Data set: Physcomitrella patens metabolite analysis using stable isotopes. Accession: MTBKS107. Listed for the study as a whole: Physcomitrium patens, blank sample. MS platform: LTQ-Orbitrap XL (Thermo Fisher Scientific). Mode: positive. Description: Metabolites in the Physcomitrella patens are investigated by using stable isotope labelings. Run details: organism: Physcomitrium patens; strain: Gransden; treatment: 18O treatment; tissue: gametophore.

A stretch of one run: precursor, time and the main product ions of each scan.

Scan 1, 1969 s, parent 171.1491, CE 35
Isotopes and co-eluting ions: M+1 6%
89.1049:100 130.0283:4 153.1152:5

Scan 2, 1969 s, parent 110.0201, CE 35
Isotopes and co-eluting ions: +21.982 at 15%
82.0207:3 97.9108:100

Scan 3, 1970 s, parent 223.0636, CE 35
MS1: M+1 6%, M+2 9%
183.0344:2 207.0871:100 208.0695:19 209.0514:10 210.0182:2

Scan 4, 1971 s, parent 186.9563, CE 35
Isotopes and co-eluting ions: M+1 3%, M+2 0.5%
88.1170:3 96.9975:16 115.0120:27 125.0614:25 128.9609:7 142.9863:19 145.9609:100 163.9903:8

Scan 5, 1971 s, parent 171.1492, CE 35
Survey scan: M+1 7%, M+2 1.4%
55.0064:10 113.1045:10 126.1572:9 130.0563:50 135.1794:15 139.0739:4 143.0936:23 150.1980:18 151.1085:3 153.0969:100 154.0154:8 157.0879:4 168.0310:2

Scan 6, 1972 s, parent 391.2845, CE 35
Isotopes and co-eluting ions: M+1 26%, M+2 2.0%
149.0418:100 167.0620:23 259.7555:3 279.0791:24 341.3274:7 342.3618:9 359.9680:7 373.3715:6

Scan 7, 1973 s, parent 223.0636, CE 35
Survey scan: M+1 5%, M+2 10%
207.0480:100 208.1073:20 209.0594:9

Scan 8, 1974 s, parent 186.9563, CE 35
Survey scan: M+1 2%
97.1194:18 114.9696:32 124.9945:24 129.0536:10 142.9364:24 146.0291:100 163.9277:9

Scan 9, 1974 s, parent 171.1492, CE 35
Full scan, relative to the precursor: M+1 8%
112.0894:5 115.1139:6 117.0476:2 125.1587:27 126.0533:4 127.1026:14 129.0608:25 130.1371:51 135.0941:15 139.0291:8 153.1548:100 156.1769:22 162.0838:18 162.8760:5 165.8979:2

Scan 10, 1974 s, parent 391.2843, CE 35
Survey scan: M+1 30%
149.0611:100 167.1266:20 259.0508:3 260.2363:8 260.9337:3 279.1304:29 341.2895:10 342.3123:14 355.6543:2 360.2010:8 372.7722:6

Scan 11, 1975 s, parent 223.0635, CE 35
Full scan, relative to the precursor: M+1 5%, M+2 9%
207.0717:100 208.0796:20 209.0266:9

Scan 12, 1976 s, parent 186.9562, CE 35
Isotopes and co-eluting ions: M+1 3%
97.0101:15 114.9807:29 125.0529:23 128.9646:9 143.0613:21 145.9408:100 163.9065:10

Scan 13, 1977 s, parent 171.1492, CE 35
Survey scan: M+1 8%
70.9005:3 75.0843:3 77.0610:5 83.0634:25 91.9873:4 97.1054:29 109.1214:14 125.0436:31 128.0978:6 129.0979:20 130.1383:100 130.9552:2 132.1193:3 135.1296:53 141.1622:3 143.1427:56 150.0182:63 159.1705:5 162.0442:65 166.1977:2

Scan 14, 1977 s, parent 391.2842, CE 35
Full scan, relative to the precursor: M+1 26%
121.1467:2 149.0244:100 167.0943:20 258.8714:3 260.2817:10 260.9372:2 278.8296:26 298.9760:3 341.1410:9 342.2807:13 345.0001:2 356.0901:3 358.8633:3 359.9932:11 373.1996:6 374.0545:4

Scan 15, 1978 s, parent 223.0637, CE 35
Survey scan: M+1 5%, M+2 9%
207.0830:100 208.0494:19 209.0819:9

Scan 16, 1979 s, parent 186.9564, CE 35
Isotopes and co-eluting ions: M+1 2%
97.0910:15 115.0041:29 125.0045:24 129.0640:9 142.9041:24 145.9681:100 163.9107:8

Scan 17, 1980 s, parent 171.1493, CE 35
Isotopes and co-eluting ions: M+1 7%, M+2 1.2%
89.0854:100 130.0469:3 153.1118:6

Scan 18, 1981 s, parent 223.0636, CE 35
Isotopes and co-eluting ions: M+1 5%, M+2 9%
207.0569:100 208.0600:21 209.0597:11

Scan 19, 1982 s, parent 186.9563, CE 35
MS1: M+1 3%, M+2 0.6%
88.1005:3 97.0398:16 115.0542:29 124.9646:23 128.9868:9 143.0900:21 145.9523:100 163.9557:9

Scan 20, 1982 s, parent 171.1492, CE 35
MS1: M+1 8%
89.1225:100 130.0604:4 153.1729:7

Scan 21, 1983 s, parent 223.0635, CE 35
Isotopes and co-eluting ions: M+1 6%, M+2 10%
207.1409:100 208.0711:14 209.0555:6

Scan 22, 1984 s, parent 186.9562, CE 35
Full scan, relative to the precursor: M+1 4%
97.1172:16 114.9984:27 124.9504:26 128.9867:10 142.1111:2 143.0538:22 145.9516:100 163.9666:8 168.9932:3

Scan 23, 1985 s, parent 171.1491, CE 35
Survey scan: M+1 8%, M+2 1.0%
59.0592:3 85.1178:17 90.0163:5 96.9466:3 97.9827:4 99.1163:9 107.0961:2 127.1120:3 129.0430:31 130.1108:82 135.9301:2 139.1854:16 140.0913:2 143.1201:39 148.1849:4 150.1695:26 153.0765:100 158.9389:7

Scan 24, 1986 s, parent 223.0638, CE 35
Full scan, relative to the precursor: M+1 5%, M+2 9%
207.0829:100 208.0802:18 209.0606:8

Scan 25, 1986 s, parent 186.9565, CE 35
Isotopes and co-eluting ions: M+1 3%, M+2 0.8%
97.0370:17 114.9917:31 124.9582:24 128.9704:8 142.9442:24 146.0301:100 163.9631:7

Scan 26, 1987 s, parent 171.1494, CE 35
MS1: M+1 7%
93.0260:5 98.9839:8 101.0022:10 111.0072:14 111.9647:3 113.1084:10 114.1325:2 125.0874:14 128.0140:3 130.1142:43 143.1542:11 147.1341:3 150.0138:12 150.8705:3 153.1374:100 155.9930:10 158.9814:4 162.2077:11

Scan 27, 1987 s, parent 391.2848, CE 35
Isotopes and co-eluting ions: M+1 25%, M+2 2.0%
149.0481:100 167.1163:18 260.2210:11 260.9031:3 278.9656:31 341.2373:9 342.2076:18 344.9977:2 356.2808:4 359.9522:4 373.1990:9

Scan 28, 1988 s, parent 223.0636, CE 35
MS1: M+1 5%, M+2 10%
207.0451:100 208.0713:19 209.0415:9

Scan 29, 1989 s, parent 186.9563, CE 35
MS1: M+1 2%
88.0577:3 97.0168:16 115.1058:30 125.0621:23 129.0189:10 143.1024:21 145.9610:100 163.9569:8

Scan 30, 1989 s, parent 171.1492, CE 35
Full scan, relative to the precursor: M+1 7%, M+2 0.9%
89.1174:100 130.0508:4 153.1637:6
